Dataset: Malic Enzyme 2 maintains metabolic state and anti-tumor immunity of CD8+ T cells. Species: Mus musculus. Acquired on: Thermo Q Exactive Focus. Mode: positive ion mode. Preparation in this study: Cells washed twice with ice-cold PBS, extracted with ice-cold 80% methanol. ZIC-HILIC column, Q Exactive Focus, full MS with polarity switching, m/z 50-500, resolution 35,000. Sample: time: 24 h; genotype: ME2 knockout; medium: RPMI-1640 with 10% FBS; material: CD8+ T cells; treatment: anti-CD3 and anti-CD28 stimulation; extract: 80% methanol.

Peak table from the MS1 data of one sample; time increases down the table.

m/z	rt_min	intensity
104.107	0.16	1.4e6
104.107	0.31	1.3e6
104.107	0.53	1.4e6
104.107	0.64	1.6e6
104.107	0.79	1.9e6
104.107	0.94	1.5e6
104.107	1.06	1.6e6
88.076	1.45	1.2e6
104.107	1.60	1.6e6
104.107	1.71	1.7e6
104.107	1.88	1.8e6
491.292	1.97	4.3e5
104.107	2.00	1.7e6
492.324	2.02	5.3e5
339.157	2.02	4.3e5
497.279	2.02	2.1e5
627.295	2.02	1.8e5
475.297	2.03	9.1e5
594.308	2.03	2.0e5
419.234	2.03	1.9e5
223.045	2.03	1.4e5
351.119	2.03	1.2e5
533.349	2.03	1.1e5
284.189	2.05	6.7e5
599.263	2.05	6.6e5
327.100	2.05	6.4e5
504.324	2.05	5.4e5
584.397	2.05	4.7e5
487.297	2.05	4.1e5
567.371	2.05	3.7e5
301.215	2.05	3.0e5
352.153	2.05	2.3e5
572.326	2.05	2.1e5
589.353	2.05	2.0e5
615.237	2.05	1.9e5
577.281	2.05	1.3e5
545.350	2.06	1.8e5
358.241	2.06	1.6e5
619.614	2.06	1.6e5
197.988	2.06	1.1e5
371.162	2.08	3.2e5
675.676	2.08	2.1e5
344.225	2.08	2.0e5
330.210	2.08	1.7e5
385.178	2.08	1.6e5
349.180	2.08	1.2e5
189.058	2.08	1.1e5
357.147	2.09	3.4e5
335.165	2.09	1.2e5
343.131	2.12	1.1e5
341.872	2.14	1.1e5
233.915	2.15	5.3e5
324.846	2.15	4.6e5
322.847	2.15	3.4e5
385.274	2.15	2.4e5
326.844	2.15	2.0e5
413.778	2.15	1.9e5
415.776	2.15	1.3e5
411.780	2.15	1.2e5
340.215	2.17	6.5e5
345.171	2.17	3.0e5
367.152	2.17	2.9e5
152.948	2.17	1.5e5
387.289	2.17	1.4e5
836.544	2.17	1.1e5
361.274	2.18	2.6e5
281.048	2.18	1.9e5
389.305	2.18	1.6e5
360.324	2.20	9.1e5
392.313	2.20	2.3e5
239.001	2.20	2.0e5
352.246	2.22	1.9e5
361.327	2.25	2.2e5
396.104	2.28	3.6e5
355.063	2.29	9.8e5
377.045	2.29	1.3e5
219.174	2.35	3.0e5
781.573	2.35	1.9e5
643.292	2.35	1.4e5
768.577	2.35	1.3e5
721.507	2.37	1.9e6
621.310	2.37	1.6e6
536.165	2.37	1.3e6
685.436	2.37	8.0e5
708.511	2.37	7.2e5
638.336	2.37	7.2e5
818.542	2.37	7.0e5
801.552	2.37	4.5e5
475.345	2.37	4.4e5
615.368	2.37	4.4e5
934.640	2.37	3.7e5
632.394	2.37	2.3e5
702.213	2.37	2.2e5
679.364	2.37	1.7e5
75.609	2.37	1.7e5
801.516	2.37	1.4e5
607.391	2.38	9.0e5
73.717	2.38	7.3e5
740.546	2.38	5.7e5
475.297	2.38	3.4e5
73.829	2.38	3.2e5
586.438	2.38	3.0e5
623.386	2.38	2.6e5
551.328	2.38	2.3e5
659.287	2.38	2.2e5
750.601	2.38	2.0e5
515.338	2.38	1.6e5
788.544	2.38	1.4e5
503.107	2.38	1.2e5
167.034	2.40	2.3e6
71.086	2.40	2.2e6
113.132	2.40	2.1e6
465.370	2.40	1.4e6
454.292	2.40	1.4e6
473.318	2.40	1.3e6
121.028	2.40	1.1e6
261.148	2.40	9.2e5
819.517	2.40	6.0e5
89.283	2.40	4.2e5
217.195	2.40	3.9e5
495.268	2.40	3.6e5
88.732	2.40	3.4e5
701.406	2.40	3.3e5
285.258	2.40	3.3e5
335.106	2.40	3.3e5
581.243	2.40	3.1e5
634.540	2.40	2.9e5
481.344	2.40	2.4e5
531.408	2.40	2.4e5
431.178	2.40	2.4e5
611.185	2.40	2.2e5
89.394	2.40	2.1e5
488.446	2.40	2.0e5
599.503	2.40	1.9e5
498.244	2.40	1.9e5
487.333	2.40	1.8e5
303.268	2.40	1.7e5
520.435	2.40	1.5e5
628.195	2.40	1.5e5
407.386	2.40	1.5e5
72.704	2.40	1.4e5
259.242	2.40	1.2e5
436.342	2.41	2.3e6
444.391	2.41	7.3e5
407.367	2.41	6.8e5
191.179	2.41	6.3e5
501.441	2.41	6.2e5
497.396	2.41	5.1e5
190.050	2.41	3.4e5
478.353	2.41	3.1e5
490.389	2.41	2.6e5
464.373	2.41	2.2e5
195.174	2.41	2.0e5
177.164	2.41	2.0e5
189.164	2.41	1.8e5
503.256	2.41	1.6e5
490.344	2.41	1.6e5
313.273	2.41	1.4e5
453.258	2.41	1.3e5
474.312	2.43	1.3e6
391.271	2.43	3.7e5
492.441	2.43	2.8e5
231.210	2.43	2.0e5
203.179	2.43	2.0e5
371.101	2.43	1.8e5
389.268	2.43	1.3e5
539.162	2.43	1.2e5
275.237	2.43	1.2e5
337.273	2.45	2.9e5
647.459	2.45	2.7e5
385.346	2.45	2.3e5
355.070	2.45	1.6e5
392.313	2.45	1.4e5
532.366	2.45	1.4e5
339.289	2.45	1.3e5
443.388	2.46	2.2e6
301.141	2.46	7.0e5
675.676	2.46	6.8e5
360.323	2.46	3.5e5
321.315	2.46	2.3e5
312.326	2.46	1.9e5
317.115	2.46	1.6e5
299.062	2.46	1.3e5
351.180	2.48	2.3e6
444.379	2.48	2.2e6
163.148	2.48	2.1e6
467.279	2.48	1.9e6
892.591	2.48	1.6e6
319.190	2.48	1.5e6
250.178	2.48	1.2e6
776.603	2.48	1.0e6
584.394	2.48	9.7e5
170.154	2.48	7.4e5
109.101	2.48	7.2e5
822.624	2.48	7.1e5
483.381	2.48	7.1e5
205.086	2.48	6.8e5
897.548	2.48	6.3e5
192.151	2.48	6.3e5
424.282	2.48	5.9e5
